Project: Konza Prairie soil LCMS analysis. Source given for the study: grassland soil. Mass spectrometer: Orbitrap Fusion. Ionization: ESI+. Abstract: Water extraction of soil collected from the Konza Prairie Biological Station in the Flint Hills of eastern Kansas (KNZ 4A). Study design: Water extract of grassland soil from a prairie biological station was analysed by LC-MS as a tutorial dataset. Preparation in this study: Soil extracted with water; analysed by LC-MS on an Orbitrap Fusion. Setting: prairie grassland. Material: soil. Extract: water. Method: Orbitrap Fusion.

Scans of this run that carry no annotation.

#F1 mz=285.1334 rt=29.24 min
60.948; I=69
68.939; I=999
70.936; I=76
81.034; I=72
82.925; I=453
84.913; I=375
86.996; I=71
93.012; I=398
95.022; I=60
99.017; I=118
102.953; I=118
105.088; I=78
110.966; I=300
121.022; I=579
128.994; I=285
146.938; I=91
151.960; I=225
152.928; I=307

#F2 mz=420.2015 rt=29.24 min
68.958; I=37
80.941; I=37
99.005; I=27
110.907; I=48
119.002; I=999
119.981; I=40
129.046; I=64
137.057; I=75
146.980; I=35
148.959; I=30
165.925; I=27
171.124; I=92
229.107; I=27
265.060; I=125
283.053; I=155

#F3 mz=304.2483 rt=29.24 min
66.906; I=342
68.975; I=826
70.923; I=210
81.002; I=715
82.917; I=390
84.995; I=159
93.011; I=275
94.875; I=695
96.958; I=301
107.065; I=242
109.001; I=538
111.008; I=999
120.997; I=506
123.056; I=301
133.070; I=224
134.999; I=544
139.044; I=270
251.201; I=270

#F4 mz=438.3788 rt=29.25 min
70.982; I=165
85.024; I=165
88.928; I=999
96.986; I=76
100.951; I=68
112.009; I=340
132.997; I=801
150.905; I=65
177.149; I=204
184.073; I=177
195.076; I=59
215.998; I=79
238.997; I=143
315.046; I=63
357.218; I=68
374.099; I=57
388.096; I=78
420.346; I=57

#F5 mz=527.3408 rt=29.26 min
109.003; I=25
112.017; I=171
112.842; I=30
151.980; I=52
195.092; I=520
196.101; I=319
255.070; I=999
256.008; I=978
256.848; I=36
392.110; I=25
483.338; I=24

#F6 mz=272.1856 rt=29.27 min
137.149; I=51
139.166; I=100
149.187; I=91
151.124; I=131
167.123; I=68
175.191; I=25
191.213; I=53
195.125; I=999
198.978; I=22
255.064; I=47

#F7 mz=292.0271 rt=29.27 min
251.971; I=24
272.049; I=304
290.003; I=999

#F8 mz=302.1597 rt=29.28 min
56.999; I=116
68.917; I=999
70.897; I=95
80.973; I=82
82.976; I=502
84.915; I=390
87.022; I=103
93.128; I=229
94.970; I=72
99.005; I=122
102.976; I=169
104.991; I=132
111.035; I=540
120.989; I=912
128.996; I=976
147.042; I=344
165.070; I=147
270.042; I=90

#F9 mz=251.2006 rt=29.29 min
56.904; I=148
66.924; I=234
81.005; I=430
93.022; I=165
95.011; I=999
104.959; I=301
109.089; I=319
111.031; I=159
119.053; I=175
133.083; I=209
135.052; I=229
140.935; I=240
146.971; I=242
149.001; I=308
159.051; I=163
190.985; I=303
204.987; I=164
219.114; I=412

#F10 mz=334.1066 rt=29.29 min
59.959; I=438
69.972; I=153
113.032; I=873
116.935; I=206
130.058; I=118
134.954; I=703
140.949; I=133
142.944; I=275
158.031; I=271
160.931; I=294
183.050; I=151
203.075; I=145
215.034; I=130
247.083; I=207
255.154; I=223
256.996; I=145
263.192; I=142
275.028; I=999

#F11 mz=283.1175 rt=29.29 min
69.007; I=239
82.999; I=231
93.051; I=176
95.093; I=154
107.066; I=155
109.106; I=282
110.968; I=156
119.078; I=999
121.050; I=139
123.056; I=117
136.991; I=245
140.939; I=117
163.050; I=139
205.033; I=214
208.988; I=113
219.029; I=196
223.071; I=185
250.941; I=221

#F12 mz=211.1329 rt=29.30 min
68.923; I=415
80.895; I=522
82.949; I=500
85.000; I=511
94.984; I=324
96.956; I=352
107.108; I=232
109.069; I=999
119.060; I=162
123.092; I=443
126.989; I=210
132.993; I=269
147.010; I=159
148.921; I=220
151.071; I=745
165.019; I=442
178.979; I=754
183.003; I=196

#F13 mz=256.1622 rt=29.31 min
56.909; I=184
95.063; I=163
95.997; I=148
109.042; I=429
110.016; I=361
123.991; I=135
125.950; I=144
136.110; I=191
138.085; I=218
138.985; I=306
140.068; I=318
149.159; I=208
150.115; I=463
152.047; I=439
168.142; I=418
192.036; I=171
195.148; I=218
196.097; I=999

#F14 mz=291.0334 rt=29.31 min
100.850; I=20
250.959; I=28
270.994; I=341
288.957; I=999

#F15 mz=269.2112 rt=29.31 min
66.915; I=435
68.998; I=522
80.928; I=794
83.033; I=496
84.962; I=858
93.012; I=671
94.990; I=999
96.997; I=634
107.018; I=580
109.045; I=787
121.123; I=544
123.059; I=372
133.092; I=967
134.977; I=504
138.993; I=360
149.066; I=552
222.994; I=730
236.985; I=487

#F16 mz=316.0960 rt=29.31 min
59.910; I=130
95.034; I=113
116.010; I=203
125.097; I=123
138.928; I=214
139.892; I=277
153.892; I=190
166.974; I=143
168.990; I=999
183.031; I=138
184.077; I=285
194.941; I=356
197.909; I=941
212.910; I=871
235.044; I=159
242.116; I=100
256.975; I=601
284.135; I=98

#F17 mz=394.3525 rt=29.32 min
68.956; I=93
70.895; I=409
72.937; I=83
85.095; I=240
86.985; I=148
88.957; I=999
98.917; I=55
107.025; I=99
113.087; I=63
132.968; I=697
150.970; I=120
177.006; I=106
195.055; I=185
199.094; I=51
200.088; I=51
241.048; I=80
334.118; I=121
359.058; I=73

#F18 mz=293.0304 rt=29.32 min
69.085; I=23
81.028; I=28
94.901; I=38
104.942; I=22
109.110; I=33
146.988; I=21
149.064; I=57
161.036; I=21
173.061; I=38
215.110; I=23
219.049; I=26
233.086; I=42
247.051; I=21
253.114; I=43
261.148; I=48
272.934; I=271
275.090; I=29
291.023; I=999

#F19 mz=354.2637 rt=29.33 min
82.939; I=124
100.056; I=999
122.917; I=43
184.968; I=48
188.988; I=48
193.210; I=39
209.012; I=39
213.197; I=45
245.011; I=62
255.021; I=58
273.162; I=55
278.019; I=63
290.284; I=48
301.296; I=84
305.287; I=43
310.072; I=45
322.097; I=49
336.112; I=109

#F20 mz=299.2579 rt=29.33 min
66.959; I=241
68.896; I=467
80.954; I=339
92.952; I=225
95.028; I=429
97.039; I=230
108.994; I=455
121.002; I=248
123.033; I=300
137.061; I=363
147.145; I=251
157.038; I=278
165.016; I=220
207.053; I=227
211.065; I=224
221.071; I=194
239.109; I=202
268.235; I=999

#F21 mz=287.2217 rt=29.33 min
56.969; I=43
69.025; I=52
94.990; I=61
109.019; I=235
111.113; I=52
121.118; I=62
122.977; I=47
134.964; I=115
137.024; I=109
138.983; I=161
149.070; I=219
151.090; I=169
153.000; I=52
167.043; I=111
191.188; I=93
193.079; I=61
195.061; I=999
255.006; I=48

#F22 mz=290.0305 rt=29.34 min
160.105; I=22
250.050; I=27
270.043; I=420
288.056; I=999

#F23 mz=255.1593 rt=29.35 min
83.056; I=81
95.061; I=167
107.004; I=127
109.016; I=641
111.040; I=138
123.120; I=126
125.027; I=190
135.009; I=249
137.005; I=252
139.033; I=484
149.071; I=458
151.057; I=494
153.028; I=121
167.029; I=385
175.048; I=71
191.102; I=155
195.092; I=999
222.970; I=68

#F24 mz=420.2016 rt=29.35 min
68.977; I=42
81.050; I=27
82.922; I=35
111.038; I=48
118.970; I=999
128.925; I=89
136.883; I=47
148.931; I=27
171.070; I=113
185.042; I=28
229.112; I=27
265.047; I=105
283.053; I=136

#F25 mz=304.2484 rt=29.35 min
66.949; I=448
68.965; I=877
70.925; I=257
80.992; I=970
83.086; I=418
84.931; I=234
92.938; I=382
94.976; I=926
97.031; I=324
107.056; I=285
109.089; I=643
111.084; I=999
120.972; I=604
123.106; I=440
134.970; I=631
139.156; I=390
149.048; I=311
251.188; I=342

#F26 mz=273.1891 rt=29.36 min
95.092; I=36
109.079; I=77
110.032; I=84
113.037; I=34
135.026; I=36
137.078; I=34
139.055; I=59
139.970; I=90
149.006; I=43
150.055; I=68
151.107; I=62
152.036; I=119
168.101; I=63
192.084; I=60
194.134; I=60
195.126; I=260
196.096; I=999
256.047; I=91

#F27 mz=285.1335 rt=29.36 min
68.967; I=782
80.962; I=154
82.937; I=489
84.971; I=375
93.003; I=270
95.060; I=192
102.857; I=114
104.915; I=136
111.043; I=240
112.002; I=179
119.090; I=118
120.951; I=518
125.093; I=133
128.986; I=165
146.827; I=115
151.965; I=699
152.951; I=999
221.062; I=118

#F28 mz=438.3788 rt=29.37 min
56.927; I=202
68.930; I=84
70.915; I=221
84.973; I=175
88.943; I=999
96.985; I=66
103.021; I=54
111.941; I=429
132.981; I=687
176.912; I=79
195.078; I=70
198.078; I=52
211.131; I=65
227.060; I=67
239.045; I=94
271.077; I=53
299.034; I=55
385.048; I=121

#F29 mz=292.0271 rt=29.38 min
252.066; I=26
272.006; I=340
289.992; I=999

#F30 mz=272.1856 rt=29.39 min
57.016; I=39
95.039; I=25
109.029; I=113
112.039; I=25
123.116; I=20
125.091; I=29
135.074; I=50
137.000; I=63
139.098; I=110
149.001; I=107
151.098; I=141
153.049; I=29
167.076; I=74
175.173; I=30
191.105; I=55
193.119; I=49
195.042; I=999
255.123; I=42

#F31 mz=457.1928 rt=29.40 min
111.901; I=999
112.968; I=349
114.060; I=112

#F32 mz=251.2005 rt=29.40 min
80.934; I=471
82.950; I=223
94.920; I=999
104.918; I=441
107.137; I=292
109.013; I=478
119.018; I=248
131.006; I=188
133.014; I=307
135.075; I=349
140.955; I=188
145.073; I=226
148.987; I=271
163.048; I=186
175.084; I=232
191.018; I=227
219.042; I=562
233.133; I=194

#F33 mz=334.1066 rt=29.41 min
59.941; I=434
69.941; I=222
112.955; I=787
117.057; I=228
117.916; I=169
134.960; I=658
142.922; I=249
158.000; I=213
161.005; I=344
203.132; I=212
229.223; I=161
247.039; I=173
255.146; I=208
262.984; I=158
274.996; I=999
276.116; I=174
290.286; I=177
302.047; I=238

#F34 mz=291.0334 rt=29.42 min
250.952; I=33
270.980; I=341
289.000; I=999

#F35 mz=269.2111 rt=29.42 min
66.922; I=374
69.058; I=482
80.959; I=999
82.978; I=761
85.022; I=761
93.090; I=417
95.007; I=762
97.040; I=527
107.019; I=617
109.070; I=651
121.034; I=658
133.050; I=778
135.044; I=475
139.084; I=422
149.057; I=409
155.059; I=481
205.102; I=487
223.041; I=545

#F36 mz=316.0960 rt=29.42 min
59.963; I=201
81.038; I=127
82.980; I=135
108.988; I=125
116.051; I=347
138.928; I=156
139.908; I=250
153.924; I=218
166.940; I=167
168.954; I=999
183.007; I=156
183.960; I=240
195.007; I=363
198.033; I=778
212.956; I=764
234.894; I=153
256.969; I=658
284.044; I=117

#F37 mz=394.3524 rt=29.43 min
71.016; I=291
85.022; I=177
86.975; I=31
88.906; I=999
96.993; I=40
101.055; I=44
107.061; I=68
113.115; I=40
132.931; I=537
150.970; I=133
176.944; I=63
195.096; I=156
227.093; I=37
312.887; I=61
345.160; I=51
362.194; I=60
376.088; I=32
377.059; I=33

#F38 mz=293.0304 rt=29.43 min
80.941; I=58
82.979; I=21
94.942; I=42
107.030; I=23
109.016; I=42
119.044; I=21
122.969; I=34
147.028; I=36
148.955; I=67
159.107; I=21
160.947; I=31
173.085; I=39
233.078; I=48
252.907; I=31
260.984; I=111
272.908; I=415
275.154; I=31
291.001; I=999

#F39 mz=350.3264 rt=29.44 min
71.009; I=262
88.963; I=999
109.076; I=74
133.011; I=305
144.829; I=52
147.018; I=81
150.929; I=258
182.025; I=55
207.076; I=55
215.051; I=76
273.042; I=56
286.129; I=68
287.096; I=89
290.932; I=74
306.154; I=86
314.242; I=61
318.173; I=482
332.059; I=143

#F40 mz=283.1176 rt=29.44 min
69.025; I=173
81.019; I=173
83.021; I=206
84.894; I=158
93.036; I=170
95.031; I=220
97.080; I=267
109.099; I=344
118.946; I=999
121.111; I=275
135.013; I=233
149.046; I=162
163.036; I=183
177.127; I=155
204.956; I=215
218.929; I=292
223.011; I=171
251.135; I=271

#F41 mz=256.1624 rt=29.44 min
56.915; I=496
82.894; I=407
87.957; I=427
126.016; I=621
135.046; I=382
135.948; I=375
149.932; I=557
152.065; I=421
153.880; I=408
163.970; I=375
168.073; I=718
193.079; I=411
196.080; I=855
207.038; I=421
210.066; I=999
224.085; I=459
228.047; I=390
238.083; I=451

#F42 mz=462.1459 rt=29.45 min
72.929; I=147
85.022; I=59
90.968; I=121
127.009; I=46
144.863; I=47
148.923; I=226
166.936; I=222
222.990; I=122
225.063; I=155
324.849; I=62
341.006; I=527
342.846; I=59
354.942; I=49
358.939; I=999
366.042; I=58
371.155; I=45
380.904; I=53
427.154; I=47

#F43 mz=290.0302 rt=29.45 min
159.948; I=26
250.047; I=33
270.040; I=486
288.050; I=999

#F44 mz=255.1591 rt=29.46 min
56.913; I=333
82.994; I=251
94.989; I=244
107.085; I=263
108.997; I=707
110.016; I=373
122.983; I=349
134.919; I=362
138.930; I=620
149.093; I=895
151.052; I=606
162.968; I=399
167.101; I=530
191.001; I=471
195.045; I=999
209.000; I=323
222.990; I=436
224.937; I=863

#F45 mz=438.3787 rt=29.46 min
56.912; I=227
69.045; I=48
70.908; I=204
85.028; I=157
88.949; I=999
112.005; I=85
133.038; I=462
176.970; I=129
195.128; I=57
227.155; I=49
239.134; I=108
283.152; I=48
295.725; I=40
322.034; I=140
329.198; I=70
333.128; I=57
403.277; I=43
406.008; I=43

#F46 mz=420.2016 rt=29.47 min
56.917; I=22
80.983; I=38
82.972; I=43
84.917; I=24
99.015; I=23
111.015; I=43
118.960; I=999
128.952; I=74
136.950; I=79
146.966; I=24
150.025; I=21
171.087; I=140
229.102; I=20
265.003; I=102
283.112; I=159

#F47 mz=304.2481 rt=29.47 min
54.894; I=230
66.987; I=492
68.969; I=999
70.984; I=219
80.984; I=981
82.950; I=506
84.960; I=223
93.053; I=434
94.993; I=881
96.974; I=363
107.066; I=305
109.029; I=579
111.149; I=841
119.081; I=237
121.024; I=682
122.946; I=405
135.094; I=456
139.044; I=328

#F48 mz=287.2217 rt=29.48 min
68.934; I=496
80.928; I=391
82.962; I=588
93.041; I=324
97.041; I=500
107.083; I=261
108.997; I=813
111.093; I=446
112.971; I=308
121.010; I=649
122.948; I=411
125.072; I=324
134.981; I=506
139.041; I=558
149.111; I=334
151.087; I=261
177.044; I=290
195.209; I=999

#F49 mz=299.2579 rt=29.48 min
56.917; I=331
69.032; I=774
70.979; I=312
83.068; I=702
85.026; I=306
95.060; I=681
97.040; I=457
98.984; I=254
106.937; I=388
121.086; I=378
123.083; I=338
133.008; I=508
143.061; I=307
147.037; I=399
161.051; I=274
207.090; I=329
239.159; I=299
268.217; I=999

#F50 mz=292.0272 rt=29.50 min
159.999; I=20
251.998; I=28
272.007; I=351
290.028; I=999

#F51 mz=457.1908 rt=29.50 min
112.023; I=999
112.959; I=337
113.913; I=110

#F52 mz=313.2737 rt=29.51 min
66.914; I=25
68.966; I=49
71.031; I=31
80.979; I=65
82.976; I=55
85.013; I=32
90.947; I=999
95.051; I=68
97.015; I=57
101.081; I=35
107.076; I=32
109.052; I=68
120.922; I=40
123.090; I=104
137.054; I=33
147.098; I=28
148.853; I=620
281.181; I=25

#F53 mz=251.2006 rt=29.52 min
66.954; I=340
81.014; I=564
83.071; I=308
94.955; I=999
105.109; I=381
108.939; I=373
121.033; I=268
133.168; I=319
135.074; I=339
145.105; I=272
149.166; I=284
162.968; I=298
175.130; I=218
190.992; I=316
201.105; I=306
204.977; I=222
219.024; I=482
233.054; I=242

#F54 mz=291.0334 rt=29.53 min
251.054; I=29
271.018; I=339
288.965; I=999

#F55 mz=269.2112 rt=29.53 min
67.003; I=480
68.948; I=410
80.972; I=750
83.022; I=485
84.962; I=999
93.049; I=422
95.074; I=623
96.966; I=547
107.041; I=593
109.104; I=648
121.028; I=780
133.085; I=800
135.120; I=436
148.903; I=688
154.957; I=541
205.004; I=426
222.955; I=521
237.051; I=434

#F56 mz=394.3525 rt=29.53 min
56.907; I=203
70.888; I=221
84.925; I=144
88.928; I=999
97.083; I=51
107.050; I=71
132.998; I=445
151.039; I=87
177.078; I=65
195.076; I=174
243.061; I=48
265.133; I=62
285.997; I=49
330.298; I=48
359.056; I=48
362.167; I=69
376.255; I=51
377.425; I=55

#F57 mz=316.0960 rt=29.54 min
83.028; I=151
95.118; I=158
97.016; I=148
108.987; I=170
115.955; I=406
139.122; I=198
140.062; I=283
153.874; I=215
166.934; I=175
169.007; I=999
183.085; I=146
184.035; I=229
194.986; I=373
197.992; I=806
212.981; I=763
234.969; I=225
257.004; I=547
284.070; I=195

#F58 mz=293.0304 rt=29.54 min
66.937; I=24
80.971; I=27
95.044; I=32
106.995; I=26
109.120; I=22
118.966; I=27
121.005; I=27
148.975; I=52
161.028; I=29
162.985; I=22
232.974; I=22
252.928; I=34
261.038; I=84
273.027; I=383
275.172; I=25
290.973; I=999

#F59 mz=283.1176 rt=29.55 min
69.012; I=238
80.880; I=214
83.089; I=204
95.101; I=120
97.005; I=156
107.112; I=164
109.000; I=234
118.993; I=999
121.029; I=189
123.026; I=238
137.098; I=157
149.063; I=161
151.054; I=145
191.067; I=106
219.043; I=269
222.972; I=112
236.935; I=125
251.020; I=302

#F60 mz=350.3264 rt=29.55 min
71.019; I=238
85.092; I=200
89.002; I=999
107.051; I=89
133.023; I=298
150.999; I=295
161.150; I=63
182.138; I=76
203.185; I=66
207.045; I=51
272.142; I=62
290.112; I=61
300.063; I=56
301.120; I=53
315.153; I=82
318.101; I=273
332.117; I=133
332.929; I=61

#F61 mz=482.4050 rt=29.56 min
56.942; I=401
70.913; I=267
84.958; I=249
88.988; I=999
96.952; I=144
111.963; I=926
133.051; I=881
176.948; I=309
184.117; I=155
227.079; I=320
283.160; I=165
285.224; I=281
365.277; I=147
401.304; I=136
402.201; I=153
408.905; I=213
429.394; I=176
465.170; I=154

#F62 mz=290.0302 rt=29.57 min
160.024; I=27
250.024; I=30
270.002; I=528
288.104; I=999

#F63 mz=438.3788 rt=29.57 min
56.905; I=230
70.935; I=266
72.918; I=53
85.036; I=151
88.943; I=999
99.047; I=56
112.051; I=100
133.006; I=507
151.033; I=87
176.947; I=92
229.099; I=52
239.041; I=135
288.125; I=75
297.301; I=65
299.138; I=50
311.039; I=56
322.042; I=236
357.008; I=64

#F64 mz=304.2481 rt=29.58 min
66.932; I=320
68.910; I=900
80.936; I=948
85.022; I=250
92.963; I=430
95.033; I=934
97.072; I=446
106.998; I=378
109.045; I=522
111.093; I=999
121.054; I=599
123.121; I=379
132.995; I=248
135.077; I=584
138.991; I=291
146.916; I=235
149.003; I=195
251.206; I=254

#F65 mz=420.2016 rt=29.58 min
80.917; I=53
83.003; I=23
98.988; I=40
110.954; I=38
118.960; I=999
128.952; I=73
137.022; I=73
146.995; I=37
148.982; I=46
156.942; I=23
171.137; I=269
185.038; I=34
265.050; I=124
283.080; I=145
388.218; I=20

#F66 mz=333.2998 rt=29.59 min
56.928; I=143
81.094; I=98
85.032; I=92
89.100; I=228
115.983; I=376
123.037; I=179
132.999; I=126
133.928; I=96
137.092; I=103
142.895; I=121
145.074; I=97
157.069; I=122
213.051; I=94
269.000; I=186
274.025; I=108
301.161; I=213
315.176; I=151
333.303; I=999

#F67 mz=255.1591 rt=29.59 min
68.883; I=239
93.036; I=260
94.950; I=249
107.041; I=408
109.027; I=641
110.105; I=514
121.021; I=271
135.008; I=412
137.051; I=321
138.986; I=366
149.015; I=366
150.996; I=290
177.028; I=239
191.119; I=315
194.963; I=483
208.978; I=426
223.048; I=542
224.966; I=999

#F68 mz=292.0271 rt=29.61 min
160.016; I=21
252.005; I=27
272.036; I=337
290.041; I=999

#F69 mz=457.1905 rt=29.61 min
111.964; I=999
112.965; I=429
113.919; I=156

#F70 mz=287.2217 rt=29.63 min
68.892; I=776
80.985; I=908
83.031; I=458
85.046; I=332
95.059; I=999
97.082; I=829
109.085; I=714
111.021; I=443
112.014; I=510
121.090; I=997
123.024; I=454
135.035; I=538
149.010; I=555
195.218; I=602
209.107; I=341
223.036; I=463
229.128; I=348
254.964; I=327

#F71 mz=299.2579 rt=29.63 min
56.949; I=544
69.021; I=756
70.930; I=445
81.071; I=725
83.010; I=895
95.120; I=719
97.002; I=585
105.071; I=374
108.967; I=869
111.027; I=510
123.086; I=637
147.053; I=414
149.086; I=408
161.084; I=353
206.959; I=373
239.041; I=425
266.937; I=348
268.158; I=999

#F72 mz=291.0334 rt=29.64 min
251.018; I=21
271.003; I=361
288.996; I=999

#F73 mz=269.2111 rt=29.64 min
56.898; I=999
66.902; I=368
68.902; I=280
80.985; I=562
82.923; I=393
84.949; I=562
92.936; I=354
95.092; I=674
97.003; I=329
107.114; I=361
109.057; I=304
121.161; I=372
125.088; I=252
133.019; I=512
135.060; I=383
149.014; I=435
155.125; I=317
223.044; I=260

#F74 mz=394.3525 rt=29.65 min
70.941; I=293
72.890; I=58
84.986; I=269
87.011; I=43
88.918; I=999
96.951; I=55
106.990; I=103
117.071; I=46
133.082; I=585
150.972; I=96
177.106; I=170
195.106; I=264
215.190; I=49
253.094; I=48
285.251; I=48
334.205; I=65
359.339; I=41
361.871; I=62
